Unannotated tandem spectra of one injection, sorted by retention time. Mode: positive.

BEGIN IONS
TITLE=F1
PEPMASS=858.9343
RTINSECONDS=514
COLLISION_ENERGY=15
804.984 100
831.048 86
855.789 75
120.082 69
826.831 66
86.097 66
721.061 64
768.232 59
84.081 58
685.766 58
675.345 57
854.639 56
136.076 56
725.193 54
771.375 53
70.065 52
129.103 50
856.866 50
END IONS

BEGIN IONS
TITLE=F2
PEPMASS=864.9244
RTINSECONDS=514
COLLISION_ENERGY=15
107.013 100
826.727 97
821.126 89
801.148 86
831.607 83
825.608 81
748.842 78
173.909 74
496.897 74
775.308 73
803.751 72
75.040 71
86.014 69
789.012 63
55.056 62
86.097 59
267.032 58
819.660 58
END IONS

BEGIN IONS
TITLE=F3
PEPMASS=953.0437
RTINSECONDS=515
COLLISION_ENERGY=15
929.811 100
953.051 91
948.917 86
148.087 84
938.571 81
129.103 77
932.851 73
944.423 62
936.161 59
904.767 57
941.838 54
950.520 54
86.098 53
863.584 52
815.811 52
130.154 52
942.217 51
820.631 49
END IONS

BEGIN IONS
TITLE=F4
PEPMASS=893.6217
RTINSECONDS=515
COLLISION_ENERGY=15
808.622 100
891.723 69
86.096 67
891.599 61
805.998 60
129.103 56
786.126 55
120.081 51
861.506 50
810.282 50
832.518 44
882.480 44
891.285 44
891.627 42
794.426 41
136.077 41
864.424 40
884.226 40
END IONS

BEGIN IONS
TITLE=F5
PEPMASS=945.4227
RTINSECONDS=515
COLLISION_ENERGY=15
929.459 100
795.684 82
757.409 79
909.439 60
120.082 57
895.087 51
857.160 50
921.654 49
887.101 49
685.779 48
831.766 48
723.275 47
913.675 46
864.641 44
904.678 44
869.274 42
835.719 40
886.113 39
END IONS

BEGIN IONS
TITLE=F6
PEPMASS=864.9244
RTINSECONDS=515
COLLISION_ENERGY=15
665.660 100
86.097 98
810.017 89
826.809 88
850.028 79
832.665 73
743.094 66
841.560 62
129.102 58
694.259 57
830.500 56
120.082 55
830.126 53
136.076 52
839.479 49
110.072 48
853.280 48
698.640 47
END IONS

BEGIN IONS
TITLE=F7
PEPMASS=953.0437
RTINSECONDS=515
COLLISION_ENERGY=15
950.551 100
951.367 89
886.385 88
941.868 76
926.027 74
950.507 66
905.809 65
933.079 65
922.320 64
926.454 64
129.104 63
947.620 60
811.837 59
948.534 58
942.137 57
829.891 56
922.869 55
856.183 54
END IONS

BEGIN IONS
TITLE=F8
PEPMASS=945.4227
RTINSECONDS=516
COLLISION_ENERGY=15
910.823 100
943.910 81
938.215 72
105.867 68
932.708 66
923.024 63
800.033 62
833.085 60
902.262 57
858.224 55
936.639 55
814.380 50
706.808 50
898.743 48
793.650 47
901.107 47
902.581 46
764.423 45
END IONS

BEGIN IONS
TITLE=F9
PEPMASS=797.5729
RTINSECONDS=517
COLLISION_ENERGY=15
792.018 100
55.942 95
793.486 94
175.170 94
782.983 93
755.121 88
90.987 81
96.964 81
740.390 75
758.010 74
132.085 72
64.909 70
67.009 67
137.037 66
93.032 65
120.082 64
751.149 62
68.939 61
END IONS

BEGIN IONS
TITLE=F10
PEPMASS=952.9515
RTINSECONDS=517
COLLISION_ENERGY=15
797.094 100
916.394 99
950.666 79
937.449 74
901.221 70
951.403 68
951.161 67
944.056 66
921.397 65
937.727 65
941.492 64
84.082 59
932.751 54
917.836 54
944.912 53
933.711 51
933.912 51
780.286 49
END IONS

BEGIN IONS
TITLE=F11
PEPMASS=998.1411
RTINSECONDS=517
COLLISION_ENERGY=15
995.688 100
982.108 59
684.448 49
992.913 46
734.210 46
955.503 44
975.515 42
979.068 41
993.764 40
996.045 38
995.359 37
975.987 37
978.874 35
924.057 35
842.572 34
959.169 33
778.217 33
855.390 32
END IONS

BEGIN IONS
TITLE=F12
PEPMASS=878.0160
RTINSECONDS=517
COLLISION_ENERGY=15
852.195 100
777.001 92
802.233 90
811.417 84
841.637 82
838.767 74
86.097 72
700.529 70
129.103 66
811.241 61
770.673 60
817.491 57
727.337 56
838.144 56
120.082 55
846.312 52
84.045 51
873.661 51
END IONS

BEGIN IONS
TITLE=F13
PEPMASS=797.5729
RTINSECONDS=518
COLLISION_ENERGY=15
795.481 100
84.082 96
784.730 91
129.102 78
86.098 75
755.172 74
780.522 64
702.397 62
687.687 58
795.894 57
676.089 57
765.236 56
785.538 52
786.287 52
769.668 52
795.768 52
642.658 51
714.241 50
END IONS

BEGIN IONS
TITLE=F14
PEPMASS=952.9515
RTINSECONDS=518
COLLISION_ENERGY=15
946.370 100
939.816 96
947.321 96
941.824 81
129.103 74
913.586 73
909.325 73
884.305 61
837.717 57
875.673 53
949.746 49
86.096 47
279.124 46
949.639 46
941.727 46
120.082 45
944.553 45
945.549 45
END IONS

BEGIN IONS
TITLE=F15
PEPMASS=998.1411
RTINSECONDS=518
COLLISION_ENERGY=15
294.958 100
879.178 78
803.946 74
975.480 66
791.623 61
988.246 58
755.695 56
995.687 56
836.590 55
949.328 50
813.721 47
801.620 47
812.928 46
996.469 46
797.756 45
919.778 42
963.918 42
990.572 38
END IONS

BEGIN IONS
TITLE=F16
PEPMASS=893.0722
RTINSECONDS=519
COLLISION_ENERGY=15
841.871 100
785.324 94
889.089 89
841.700 85
781.389 84
823.682 80
874.706 80
836.019 78
113.062 74
78.946 72
831.226 70
86.097 67
846.406 66
853.957 65
774.160 65
824.496 64
827.301 64
64.890 64
END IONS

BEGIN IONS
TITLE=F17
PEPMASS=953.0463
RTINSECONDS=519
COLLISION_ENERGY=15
791.903 100
926.661 78
935.039 73
926.609 69
849.832 64
799.556 55
120.082 54
925.973 50
938.541 47
937.344 46
937.293 44
84.081 43
893.908 43
926.775 42
908.603 41
925.490 41
866.550 39
853.644 38
END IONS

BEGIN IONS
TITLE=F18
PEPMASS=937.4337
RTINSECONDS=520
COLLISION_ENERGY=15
799.498 100
897.535 99
839.037 70
868.755 61
804.038 60
916.050 50
773.829 49
810.198 47
931.753 47
857.177 44
877.323 44
931.120 42
856.908 41
893.388 41
775.313 37
905.668 36
934.827 35
734.949 34
END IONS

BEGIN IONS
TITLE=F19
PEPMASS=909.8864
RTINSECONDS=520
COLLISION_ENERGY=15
872.342 100
828.604 77
819.502 70
86.097 67
898.969 66
894.710 66
785.492 65
834.915 64
830.083 60
120.083 60
896.115 56
857.446 55
129.103 54
799.865 54
900.753 52
818.728 51
892.722 51
807.809 51
END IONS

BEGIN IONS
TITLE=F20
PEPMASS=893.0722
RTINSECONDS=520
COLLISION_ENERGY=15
875.372 100
861.922 73
853.708 67
129.104 63
687.045 56
120.081 56
806.208 55
86.097 54
891.195 51
887.285 49
802.735 49
833.116 48
800.550 48
136.077 47
883.283 47
885.062 44
880.727 43
876.340 43
END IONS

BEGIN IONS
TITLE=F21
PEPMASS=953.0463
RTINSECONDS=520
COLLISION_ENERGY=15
939.974 100
939.281 97
949.381 90
883.449 88
881.622 88
924.455 86
910.872 84
873.831 79
882.429 79
862.066 77
129.103 76
889.873 74
787.565 74
86.097 73
857.792 71
949.249 70
942.112 66
856.448 65
END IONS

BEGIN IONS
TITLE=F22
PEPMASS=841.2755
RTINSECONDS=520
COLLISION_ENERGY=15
757.180 100
825.003 97
129.103 84
84.081 69
838.154 64
782.762 63
773.705 60
70.065 57
785.683 55
786.929 52
84.045 51
804.389 50
827.795 48
120.082 47
136.077 47
833.153 46
815.933 42
751.441 42
END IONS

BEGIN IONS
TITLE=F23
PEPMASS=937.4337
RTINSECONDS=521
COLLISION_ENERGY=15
934.822 100
893.676 80
891.436 73
869.986 66
930.951 64
843.629 55
825.723 53
874.614 52
756.714 51
879.392 50
841.567 49
860.987 44
906.152 44
871.582 43
824.613 43
926.243 42
928.589 41
892.063 38
END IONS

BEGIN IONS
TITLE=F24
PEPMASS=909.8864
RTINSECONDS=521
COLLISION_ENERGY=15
809.657 100
887.815 96
854.291 80
891.075 65
881.552 63
760.835 61
895.182 60
120.082 58
864.580 56
879.320 53
870.083 50
817.640 49
839.058 46
870.568 43
842.191 42
858.076 41
903.050 40
900.235 37
END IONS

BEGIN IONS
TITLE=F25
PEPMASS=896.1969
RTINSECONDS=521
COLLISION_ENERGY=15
54.990 100
794.905 85
808.363 82
80.093 79
64.091 69
889.213 68
851.175 62
163.175 62
811.862 62
882.789 61
821.348 60
90.896 60
101.092 59
834.235 58
93.863 58
876.924 57
859.305 56
820.105 56
END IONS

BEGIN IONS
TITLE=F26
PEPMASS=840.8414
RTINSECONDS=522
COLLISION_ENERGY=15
129.103 100
84.081 95
826.006 80
120.081 75
805.647 71
86.096 68
789.419 66
772.022 64
768.483 59
834.448 58
136.076 56
729.939 56
717.930 55
795.365 50
798.979 50
757.814 49
699.396 47
790.219 47
END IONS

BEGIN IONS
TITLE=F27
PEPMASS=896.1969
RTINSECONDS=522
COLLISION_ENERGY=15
825.268 100
886.909 70
861.774 59
86.097 58
762.548 57
796.600 54
814.744 48
886.634 48
887.281 48
821.786 47
84.082 47
120.081 44
129.102 44
863.784 43
858.108 40
790.465 39
860.664 39
827.071 38
END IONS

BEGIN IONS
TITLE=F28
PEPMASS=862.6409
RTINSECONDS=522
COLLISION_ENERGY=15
851.263 100
838.299 97
806.954 96
86.097 93
860.581 88
773.262 82
129.103 68
826.401 66
120.081 65
846.960 61
84.081 59
810.541 55
761.576 55
136.076 54
857.183 51
746.106 51
846.514 48
801.378 43
END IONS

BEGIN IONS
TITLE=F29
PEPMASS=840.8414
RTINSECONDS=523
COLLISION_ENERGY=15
129.103 100
836.766 98
740.350 97
823.762 81
766.056 81
86.097 69
831.245 66
120.081 65
806.522 62
136.076 60
826.695 58
833.244 53
793.689 52
789.052 51
84.080 48
70.066 48
679.268 45
832.714 44
END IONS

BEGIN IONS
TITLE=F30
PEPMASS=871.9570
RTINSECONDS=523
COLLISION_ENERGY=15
851.705 100
786.497 82
840.858 69
814.558 65
824.714 65
822.689 55
862.813 54
120.082 53
869.136 52
844.112 51
861.261 51
864.323 51
804.379 48
824.498 47
794.550 46
129.103 46
795.846 46
663.981 45
END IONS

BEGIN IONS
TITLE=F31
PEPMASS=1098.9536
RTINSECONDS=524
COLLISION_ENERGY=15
983.092 100
1056.790 95
1074.975 94
997.373 83
1032.626 80
913.902 74
1001.945 74
1001.190 72
1076.676 68
990.898 68
1072.163 68
989.103 67
999.746 67
1093.763 67
927.900 66
904.406 66
873.718 65
935.107 65
END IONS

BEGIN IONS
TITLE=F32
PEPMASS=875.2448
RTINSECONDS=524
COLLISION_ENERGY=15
812.467 100
120.081 99
830.320 91
792.567 90
856.995 86
689.247 68
819.560 57
195.096 54
873.279 52
858.191 52
86.098 52
797.885 50
869.718 49
688.535 48
129.103 47
853.943 47
823.541 46
637.041 46
END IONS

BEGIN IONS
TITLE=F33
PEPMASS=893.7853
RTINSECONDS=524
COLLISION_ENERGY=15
816.708 100
867.337 87
815.698 71
129.103 68
871.767 58
890.005 58
890.908 56
777.908 54
891.950 50
879.655 49
890.606 49
860.393 48
822.697 45
822.074 45
893.785 44
881.475 43
877.406 43
886.227 43
END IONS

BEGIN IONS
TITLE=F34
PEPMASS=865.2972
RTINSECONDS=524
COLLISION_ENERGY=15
843.281 100
782.011 92
759.955 90
86.097 88
834.550 85
863.295 84
829.480 81
750.082 80
859.784 75
812.530 75
855.944 75
829.167 71
862.426 70
854.034 66
701.714 63
136.076 62
129.102 62
727.744 61
END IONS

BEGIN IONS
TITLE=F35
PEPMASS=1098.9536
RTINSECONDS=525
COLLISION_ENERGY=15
1007.467 100
978.444 92
1097.388 90
933.644 88
1073.960 71
1065.869 71
1096.819 68
1074.174 55
951.208 54
828.878 50
993.047 50
1088.103 46
1082.954 44
866.934 43
1040.053 42
1096.161 41
1059.833 40
1068.065 40
END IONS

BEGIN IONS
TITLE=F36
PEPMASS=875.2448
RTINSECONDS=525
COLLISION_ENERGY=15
828.597 100
847.990 99
120.082 88
840.046 86
819.601 80
781.690 79
789.429 68
863.676 64
827.533 62
684.280 59
689.599 58
831.176 58
834.176 54
853.487 53
749.501 52
865.414 50
129.104 48
807.553 47
END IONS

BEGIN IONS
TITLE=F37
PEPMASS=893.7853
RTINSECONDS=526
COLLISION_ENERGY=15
793.972 100
129.103 90
893.780 80
855.698 69
863.899 62
717.436 53
883.090 50
891.593 49
878.261 49
785.838 47
885.215 46
882.099 44
811.741 44
891.466 44
885.749 42
890.128 41
881.960 41
723.881 41
END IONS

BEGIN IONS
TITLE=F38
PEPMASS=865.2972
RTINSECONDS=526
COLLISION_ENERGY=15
836.908 100
747.068 72
645.222 66
828.435 64
86.097 63
851.973 61
839.288 60
848.474 60
858.594 57
129.103 54
789.072 54
841.466 52
789.208 50
768.916 49
821.964 49
858.627 47
832.154 45
843.642 43
END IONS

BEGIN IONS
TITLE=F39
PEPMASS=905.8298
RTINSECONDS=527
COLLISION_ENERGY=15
898.999 100
879.898 70
800.132 62
890.476 53
844.902 52
903.402 51
857.942 51
774.965 49
583.126 49
899.913 49
792.356 48
896.102 48
752.455 46
817.040 45
893.565 45
804.224 43
120.081 43
752.796 43
END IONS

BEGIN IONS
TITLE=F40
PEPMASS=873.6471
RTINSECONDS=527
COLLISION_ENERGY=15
852.431 100
795.504 94
821.920 92
831.582 90
866.374 90
795.665 89
872.057 85
802.172 83
857.924 81
842.364 79
720.774 79
871.329 79
845.948 78
856.271 78
767.913 78
852.117 77
104.124 75
871.976 72
END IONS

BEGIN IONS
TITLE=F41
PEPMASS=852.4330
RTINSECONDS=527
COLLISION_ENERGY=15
822.416 100
756.724 98
129.103 82
827.242 67
120.081 66
824.650 65
819.028 65
736.407 64
625.341 64
836.617 62
800.192 61
570.794 59
772.441 59
84.081 57
780.261 57
828.068 56
664.350 53
762.355 52
END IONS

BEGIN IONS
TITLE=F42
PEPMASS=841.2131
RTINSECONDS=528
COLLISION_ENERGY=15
129.103 100
700.008 97
837.528 81
795.160 76
821.958 75
84.081 71
86.097 66
835.608 58
717.428 57
755.802 56
821.845 56
773.696 55
813.956 51
793.534 50
827.035 50
832.670 49
821.689 48
774.916 48
END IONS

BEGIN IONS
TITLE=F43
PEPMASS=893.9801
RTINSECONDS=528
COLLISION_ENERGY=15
726.102 100
788.723 87
129.103 77
843.044 69
893.973 67
789.924 63
786.123 56
891.914 55
865.454 51
828.388 51
882.016 51
84.082 47
860.073 45
889.598 45
874.581 44
772.745 43
776.461 42
808.589 42
END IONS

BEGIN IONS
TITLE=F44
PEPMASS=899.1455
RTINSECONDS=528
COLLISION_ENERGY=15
806.172 100
86.097 79
887.990 72
735.696 69
894.526 63
893.853 61
893.872 61
813.951 60
881.552 59
794.538 58
736.341 56
814.044 54
824.955 52
136.077 51
868.466 49
864.728 48
129.103 41
888.170 41
END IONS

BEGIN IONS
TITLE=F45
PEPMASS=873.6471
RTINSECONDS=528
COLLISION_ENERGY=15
831.870 100
758.148 96
780.095 95
846.349 85
788.359 75
868.825 69
773.903 61
722.053 60
836.635 57
770.347 57
859.092 54
851.079 54
844.846 51
869.065 51
812.287 47
862.879 47
120.083 46
829.747 45
END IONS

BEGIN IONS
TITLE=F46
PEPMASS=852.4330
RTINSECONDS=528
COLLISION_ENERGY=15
822.284 100
86.097 84
815.448 71
120.082 64
750.118 61
816.595 59
84.082 55
793.807 54
804.938 51
129.103 51
788.659 50
807.058 50
811.215 48
840.037 47
806.572 46
775.305 44
822.479 41
848.474 39
END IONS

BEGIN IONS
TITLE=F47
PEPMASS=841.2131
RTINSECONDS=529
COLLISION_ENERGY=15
689.796 100
773.326 95
86.097 84
129.103 80
765.410 72
758.770 66
802.287 66
120.081 64
84.081 59
820.830 58
717.431 57
804.300 57
772.532 55
816.271 51
110.072 47
834.488 46
136.075 45
837.280 43
END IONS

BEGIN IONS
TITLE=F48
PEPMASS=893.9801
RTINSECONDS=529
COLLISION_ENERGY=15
791.388 100
844.874 69
84.081 60
888.723 60
129.103 55
86.098 54
799.578 53
878.143 50
860.555 49
773.969 48
872.787 44
136.076 43
885.586 41
120.081 41
826.236 41
809.940 40
793.848 40
889.047 37
END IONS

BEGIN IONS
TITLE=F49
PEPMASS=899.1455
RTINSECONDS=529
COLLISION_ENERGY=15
861.204 100
744.902 73
784.053 71
894.898 67
765.230 67
896.928 66
872.035 64
843.554 59
896.341 57
402.283 53
895.828 53
830.647 53
851.979 52
799.781 52
86.097 51
895.754 51
887.798 49
888.641 48
END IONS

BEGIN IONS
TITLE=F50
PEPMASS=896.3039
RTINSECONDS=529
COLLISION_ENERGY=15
786.557 100
820.134 92
798.585 91
847.718 90
844.010 89
842.449 84
885.254 83
830.029 83
828.871 79
894.665 74
827.825 71
104.032 71
53.048 70
876.191 68
873.955 62
825.091 61
881.660 60
856.025 60
END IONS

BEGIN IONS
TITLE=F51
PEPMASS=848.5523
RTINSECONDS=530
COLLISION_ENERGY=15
134.140 100
781.474 67
841.224 56
836.062 42
816.984 40
756.711 37
844.621 37
841.450 31
821.125 30
762.796 30
806.470 28
787.733 28
756.927 25
805.509 25
805.691 24
765.532 24
774.041 23
839.333 23
END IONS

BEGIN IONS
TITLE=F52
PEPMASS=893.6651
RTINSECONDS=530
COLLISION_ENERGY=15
834.387 100
120.081 74
879.065 73
717.429 67
86.097 65
845.654 63
697.361 58
84.081 57
824.505 56
888.454 56
572.426 53
875.754 52
885.664 48
887.774 48
136.076 47
796.085 47
889.489 47
783.455 46
END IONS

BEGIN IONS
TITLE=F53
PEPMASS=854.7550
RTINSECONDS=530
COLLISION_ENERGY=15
763.312 100
129.103 74
120.082 71
783.789 68
709.680 56
808.395 53
780.618 51
845.601 49
744.316 48
136.075 44
845.869 44
844.772 44
641.782 42
805.815 40
86.096 39
816.105 38
70.066 37
823.729 36
END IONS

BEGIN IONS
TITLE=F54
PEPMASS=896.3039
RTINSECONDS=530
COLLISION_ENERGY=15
869.212 100
859.802 89
664.782 76
885.338 70
120.081 61
707.016 60
808.410 59
862.814 58
860.778 54
878.543 53
691.514 49
894.229 49
880.786 48
871.793 47
888.117 46
893.054 43
86.098 43
876.610 40
END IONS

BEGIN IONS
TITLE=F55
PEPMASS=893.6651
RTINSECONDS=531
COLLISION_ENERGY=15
873.575 100
129.103 85
890.418 79
778.223 71
769.741 70
120.083 68
110.072 65
809.629 64
892.044 62
779.962 61
887.968 58
84.081 55
865.112 54
838.059 52
86.098 51
849.193 51
747.976 48
888.401 48
END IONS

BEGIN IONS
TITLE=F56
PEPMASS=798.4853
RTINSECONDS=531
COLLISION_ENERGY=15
794.618 100
741.189 87
755.825 76
675.678 73
129.103 68
120.082 68
769.143 65
786.116 63
84.081 62
86.098 62
735.948 53
796.635 53
724.817 52
794.113 51
136.079 49
735.381 48
787.200 47
796.184 46
END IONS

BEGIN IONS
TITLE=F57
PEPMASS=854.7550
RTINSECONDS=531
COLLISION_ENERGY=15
136.076 100
805.592 94
816.597 89
129.102 88
788.146 82
801.138 69
86.097 64
817.449 64
120.081 64
709.079 61
684.093 60
828.627 59
751.565 56
705.267 50
804.463 49
848.537 49
846.558 48
779.498 48
END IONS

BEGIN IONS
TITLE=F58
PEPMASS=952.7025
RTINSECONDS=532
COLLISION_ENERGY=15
909.251 100
862.447 97
940.119 88
805.372 87
881.743 75
943.384 74
910.985 71
803.911 69
929.669 67
922.236 67
924.604 66
875.625 66
828.135 64
816.130 63
876.658 61
892.112 61
809.393 59
869.393 58
END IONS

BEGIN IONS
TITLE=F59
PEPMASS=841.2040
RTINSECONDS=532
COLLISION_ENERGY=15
129.103 100
717.931 76
86.098 73
620.437 69
717.433 64
836.305 59
768.889 59
765.281 58
839.394 50
823.021 48
829.661 46
838.637 46
136.077 45
832.653 44
803.691 42
833.460 42
741.142 42
183.006 40
END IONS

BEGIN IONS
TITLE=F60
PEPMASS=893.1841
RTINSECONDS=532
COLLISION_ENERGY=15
771.323 100
129.103 70
884.206 64
860.770 57
773.409 53
835.454 53
71.931 48
830.187 47
877.311 45
882.852 45
769.408 45
855.877 45
879.705 45
694.847 44
862.800 44
797.664 43
782.583 43
86.096 42
END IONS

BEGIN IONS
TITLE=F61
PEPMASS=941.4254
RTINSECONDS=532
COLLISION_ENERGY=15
934.431 100
916.175 65
806.647 58
841.433 56
939.006 56
931.144 46
98.933 45
939.592 42
868.512 40
854.236 38
891.697 35
836.413 35
924.089 33
780.706 33
846.638 32
761.153 32
919.174 31
904.851 31
END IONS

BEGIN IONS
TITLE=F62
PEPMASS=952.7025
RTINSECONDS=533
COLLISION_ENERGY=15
878.142 100
129.102 76
940.151 75
169.913 68
932.696 60
861.841 56
911.853 56
940.968 56
900.868 55
936.084 53
813.112 51
884.528 48
120.082 47
932.394 44
938.358 44
943.358 42
950.797 42
924.110 40
END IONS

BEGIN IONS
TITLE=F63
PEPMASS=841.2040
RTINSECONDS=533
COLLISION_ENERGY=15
801.371 100
84.081 86
825.387 75
835.880 70
129.103 69
814.409 67
814.123 67
790.520 64
120.083 58
86.097 58
801.615 55
837.754 55
824.498 51
721.056 51
627.361 48
828.378 46
788.151 45
783.586 44
END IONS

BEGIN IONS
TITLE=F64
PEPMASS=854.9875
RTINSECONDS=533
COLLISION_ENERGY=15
833.984 100
812.676 98
848.798 94
605.703 92
830.244 90
779.638 87
780.817 86
743.896 85
615.604 82
844.734 78
839.915 76
833.303 76
129.102 70
120.083 70
835.131 69
827.897 67
699.325 66
846.464 63
END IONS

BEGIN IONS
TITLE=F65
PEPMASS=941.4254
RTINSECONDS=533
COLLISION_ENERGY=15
936.971 100
918.789 89
938.342 79
759.286 74
931.361 73
914.567 69
930.831 69
939.306 68
795.408 66
933.181 60
923.431 55
907.799 51
929.993 51
901.514 50
884.299 49
822.556 47
652.782 46
923.341 45
END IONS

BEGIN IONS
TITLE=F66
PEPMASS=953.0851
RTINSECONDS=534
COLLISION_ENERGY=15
865.612 100
793.160 99
909.387 99
929.441 94
834.957 90
883.314 88
818.040 88
924.582 84
809.179 82
925.182 82
75.055 81
886.752 80
864.818 77
837.803 76
836.594 71
873.218 70
818.266 70
937.834 68
END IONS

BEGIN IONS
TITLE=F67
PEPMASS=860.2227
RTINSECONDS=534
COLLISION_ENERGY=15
124.007 100
826.776 99
127.094 86
854.071 80
129.103 70
136.076 64
815.423 59
848.868 57
852.981 57
848.448 55
833.755 53
837.992 50
832.721 50
847.214 48
811.178 47
839.574 46
759.696 45
808.532 45
END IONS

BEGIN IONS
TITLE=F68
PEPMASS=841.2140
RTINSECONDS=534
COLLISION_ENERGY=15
770.441 100
84.081 72
129.103 65
763.090 61
86.097 56
195.953 53
773.684 52
836.241 48
736.995 46
824.504 44
838.028 44
120.083 42
758.738 40
830.439 39
759.105 38
714.935 38
829.437 37
837.068 35
END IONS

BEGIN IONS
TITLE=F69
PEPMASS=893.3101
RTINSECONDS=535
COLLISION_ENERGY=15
803.258 100
877.364 86
120.081 83
861.575 72
847.492 65
722.532 65
891.293 63
883.603 62
891.602 60
831.397 56
890.022 51
820.513 50
84.081 45
880.350 45
883.470 44
890.937 43
84.045 43
834.657 43
END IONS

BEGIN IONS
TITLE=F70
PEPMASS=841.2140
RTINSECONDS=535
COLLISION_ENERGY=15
120.081 100
129.104 97
825.022 96
802.341 88
717.431 81
86.097 75
136.075 65
838.387 62
84.081 57
825.004 56
790.579 56
818.547 55
831.295 52
825.798 48
829.586 48
831.172 46
734.575 43
837.142 42
END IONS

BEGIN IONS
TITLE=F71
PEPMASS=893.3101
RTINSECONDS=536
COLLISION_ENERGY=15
717.434 100
891.320 67
882.395 64
120.082 60
886.425 59
846.175 57
873.684 57
86.097 56
858.045 53
887.955 52
868.912 52
783.551 51
129.103 50
834.223 46
870.008 43
888.565 43
859.099 42
824.509 42
END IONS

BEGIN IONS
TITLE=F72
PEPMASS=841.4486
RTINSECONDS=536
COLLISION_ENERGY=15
756.515 100
758.151 95
820.283 75
838.809 75
82.964 73
811.080 73
787.827 69
103.881 67
836.496 67
820.992 65
826.495 64
832.574 62
829.375 60
62.902 58
787.510 57
108.922 55
830.571 53
84.081 52
END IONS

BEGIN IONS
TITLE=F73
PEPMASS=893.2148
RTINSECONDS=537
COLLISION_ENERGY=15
891.187 100
349.051 68
893.225 60
872.232 59
846.894 59
793.548 54
862.562 54
882.971 54
86.097 51
734.497 49
882.895 47
795.936 47
171.968 46
871.676 45
882.487 44
681.071 44
824.502 43
883.096 43
END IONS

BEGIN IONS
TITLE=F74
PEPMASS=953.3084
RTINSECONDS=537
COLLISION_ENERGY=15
951.599 100
949.218 80
905.180 64
948.430 64
953.309 63
946.125 58
887.539 48
894.013 47
86.097 42
933.228 41
863.072 40
951.674 40
822.027 40
950.635 40
897.118 38
824.494 38
894.588 37
899.155 36
END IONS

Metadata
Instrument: Waters SYNAPT G2-S
